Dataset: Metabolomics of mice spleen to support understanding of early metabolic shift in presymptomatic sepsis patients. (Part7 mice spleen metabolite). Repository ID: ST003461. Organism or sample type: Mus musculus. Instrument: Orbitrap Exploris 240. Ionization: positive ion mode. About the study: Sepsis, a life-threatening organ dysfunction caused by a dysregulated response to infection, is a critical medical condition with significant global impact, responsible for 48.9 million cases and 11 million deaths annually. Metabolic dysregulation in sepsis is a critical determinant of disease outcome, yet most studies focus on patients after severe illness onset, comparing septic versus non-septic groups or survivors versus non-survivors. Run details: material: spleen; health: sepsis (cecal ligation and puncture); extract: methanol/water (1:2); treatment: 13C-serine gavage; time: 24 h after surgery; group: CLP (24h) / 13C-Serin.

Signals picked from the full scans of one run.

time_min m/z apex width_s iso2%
7.10 845.665 3.1e5 3 -
7.10 916.068 2.9e5 3 -
7.11 511.328 9.6e5 3 -
7.11 88.022 7.3e5 3 -
7.11 778.908 4.5e5 2 -
7.11 167.107 4.3e5 12 -
7.11 245.138 3.7e5 2 -
7.12 241.204 2.2e6 3 -
7.12 517.396 7.7e5 3 -
7.12 228.232 3.9e5 3 -
7.13 852.442 1.9e6 3 -
7.13 682.556 1.5e6 3 -
7.13 682.356 1.2e6 3 -
7.13 682.757 9.9e5 3 -
7.13 682.155 9.8e5 3 -
7.13 533.341 8.7e5 3 -
7.13 682.958 5.9e5 3 -
7.13 815.220 5.5e5 3 -
7.13 815.020 5.5e5 3 -
7.13 280.238 5.1e5 3 -
7.13 815.419 4.4e5 3 -
7.13 568.797 4.2e5 3 -
7.13 297.158 4.0e5 3 -
7.13 568.965 3.2e5 3 -
7.14 159.065 2.5e6 5 -
7.14 627.688 2.1e6 3 -
7.14 593.328 1.3e6 3 -
7.14 780.233 1.2e6 3 -
7.14 219.138 8.0e5 3 -
7.14 936.278 6.3e5 3 -
7.14 935.876 5.6e5 3 -
7.14 335.134 5.4e5 4 -
7.14 936.478 5.3e5 3 -
7.14 798.200 5.1e5 3 -
7.14 229.143 5.1e5 3 -
7.14 548.356 4.8e5 3 -
7.14 373.090 4.3e5 3 -
7.14 301.162 4.2e5 3 -
7.15 753.721 2.8e6 3 -
7.15 768.393 2.5e6 3 -
7.15 904.262 2.4e6 3 -
7.15 904.463 2.4e6 3 -
7.15 904.664 2.3e6 3 -
7.15 768.226 2.1e6 3 -
7.15 921.870 1.9e6 3 -
7.15 904.864 1.8e6 3 -
7.15 768.727 1.7e6 3 -
7.15 922.070 1.4e6 3 -
7.15 780.691 1.3e6 3 -
7.15 780.442 1.3e6 3 -
7.15 753.553 1.3e6 3 -
7.15 921.669 1.3e6 3 -
7.15 905.065 1.1e6 3 -
7.15 922.271 1.1e6 3 -
7.15 768.058 1.0e6 3 -
7.15 780.065 9.8e5 3 -
7.15 229.227 9.4e5 3 -
7.15 555.354 8.8e5 3 -
7.15 936.077 8.5e5 3 -
7.15 697.898 8.4e5 2 -
7.15 780.566 8.4e5 3 -
7.15 698.149 8.2e5 3 -
7.15 904.062 8.0e5 3 -
7.15 794.947 7.8e5 3 -
7.15 922.471 7.7e5 3 -
7.15 780.189 6.5e5 3 -
7.15 794.697 6.4e5 3 -
7.15 366.176 5.4e5 3 -
7.15 921.468 4.9e5 3 -
7.15 552.843 4.6e5 3 -
7.15 794.446 4.5e5 3 -
7.15 783.946 4.5e5 3 -
7.15 241.141 4.4e5 4 -
7.15 169.122 4.3e5 5 -
7.15 779.901 3.9e5 4 -
7.15 624.555 3.6e5 3 -
7.15 936.678 3.6e5 3 -
7.15 649.348 3.2e5 4 -
7.16 354.179 1.9e6 3 -
7.16 536.342 1.0e6 3 -
7.16 577.367 7.5e5 3 -
7.16 374.229 6.1e5 3 -
7.16 107.085 5.2e5 5 -
7.16 845.201 5.2e5 3 -
7.16 109.101 4.9e5 5 -
7.16 845.450 4.5e5 3 -
7.16 173.117 4.3e5 3 -
7.16 321.131 3.3e5 3 -
7.16 195.099 3.1e5 3 -
7.16 765.725 3.0e5 3 -
7.17 796.576 1.1e6 2 -
7.17 811.250 9.0e5 3 -
7.17 956.293 7.9e5 3 -
7.17 955.691 7.5e5 3 -
7.17 955.891 7.1e5 3 -
7.17 956.091 6.9e5 3 -
7.17 378.239 6.7e5 3 -
7.17 973.498 6.3e5 3 -
7.17 811.082 6.3e5 3 -
7.17 599.380 6.2e5 3 -
7.17 973.298 6.1e5 3 -
7.17 695.501 5.9e5 3 -
7.17 223.130 5.6e5 5 -
7.17 811.583 5.5e5 3 -
7.17 695.787 5.2e5 3 -
7.17 639.328 4.4e5 3 -
7.17 695.356 4.3e5 3 -
7.17 823.089 4.0e5 3 -
7.17 973.698 3.9e5 4 -
7.17 830.357 3.8e5 2 -
7.17 973.098 3.7e5 3 -
7.17 705.791 3.3e5 3 -
7.17 705.645 3.2e5 7 -
7.17 705.505 3.0e5 3 -
7.17 822.920 3.0e5 3 -
7.19 796.744 1.0e6 3 -
7.19 366.236 8.9e5 3 -
7.19 683.210 8.1e5 3 -
7.19 805.432 7.8e5 3 -
7.19 683.067 7.1e5 3 -
7.19 682.924 6.4e5 3 -
7.19 683.354 6.3e5 3 -
7.19 695.644 5.8e5 3 -
7.19 956.492 4.7e5 3 -
7.19 796.409 3.6e5 4 -
7.19 632.694 3.2e5 3 -
7.20 805.683 1.2e6 3 -
7.20 644.747 5.0e5 3 -
7.20 621.393 4.9e5 3 -
7.20 644.948 4.8e5 3 -
7.20 645.149 4.0e5 3 -
7.21 251.185 2.9e6 5 -
7.21 472.303 1.6e6 3 -
7.21 782.423 9.9e5 3 -
7.21 643.406 3.9e5 3 -
7.21 117.091 3.3e5 6 -
7.22 273.167 6.4e5 5 -
7.22 732.360 3.6e5 3 -
7.22 207.159 3.2e5 7 -
7.23 585.365 2.7e6 3 -
7.23 331.142 1.7e6 3 -
7.23 687.433 4.0e5 3 -
7.23 637.429 3.5e5 3 -
7.24 155.047 1.6e6 3 -
7.24 332.197 1.6e6 3 -
7.24 327.170 1.5e6 3 -
7.24 177.112 1.3e6 3 -
7.24 103.039 1.1e6 3 -
7.24 199.094 8.8e5 3 -
7.24 127.015 6.8e5 3 -
7.24 121.050 5.4e5 3 -
7.24 349.152 4.9e5 3 -
7.24 101.060 4.8e5 5 -
7.25 354.179 7.6e5 3 -
7.25 366.181 4.0e5 3 -
7.26 179.107 1.1e6 5 -
7.26 181.071 1.0e6 3 -
7.26 163.061 9.9e5 3 -
7.26 635.411 9.4e5 3 -
7.26 664.030 7.7e5 3 -
7.26 189.037 6.9e5 3 -
7.26 461.766 3.8e5 3 -
7.26 752.905 3.5e5 3 -
7.27 88.022 1.0e6 3 -
7.27 223.130 1.0e6 3 -
7.27 151.112 9.9e5 4 -
7.27 133.101 6.9e5 3 -
7.27 202.144 5.5e5 3 -
7.27 179.961 5.5e5 3 -
7.27 183.102 4.9e5 5 -
7.27 93.070 4.7e5 4 -
7.27 133.065 3.3e5 3 -
7.27 667.753 3.2e5 3 -
7.29 231.207 2.2e6 3 -
7.29 225.043 1.2e6 3 -
7.29 211.094 9.6e5 3 -
7.29 651.871 7.3e5 3 -
7.29 834.690 6.3e5 3 -
7.29 189.112 6.3e5 3 -
7.29 203.128 5.7e5 3 -
7.29 842.454 5.4e5 3 -
7.29 123.117 5.4e5 7 -
7.29 834.440 5.2e5 3 -
7.29 171.102 4.8e5 3 -
7.29 841.850 4.8e5 4 -
7.30 367.238 2.2e6 3 -
7.30 756.744 8.2e5 3 -
7.30 842.252 5.5e5 3 -
7.30 842.655 4.5e5 3 -
7.30 776.093 2.9e5 4 -
7.31 648.781 7.3e5 3 -
7.31 648.924 5.3e5 4 -
7.31 756.578 5.2e5 3 -
7.31 757.078 4.1e5 3 -
7.31 648.639 4.1e5 3 -
7.31 195.138 3.3e5 6 -
7.32 101.096 2.2e6 3 -
7.32 172.133 1.6e6 4 -
7.32 227.125 1.5e6 3 -
7.32 185.115 1.3e6 3 -
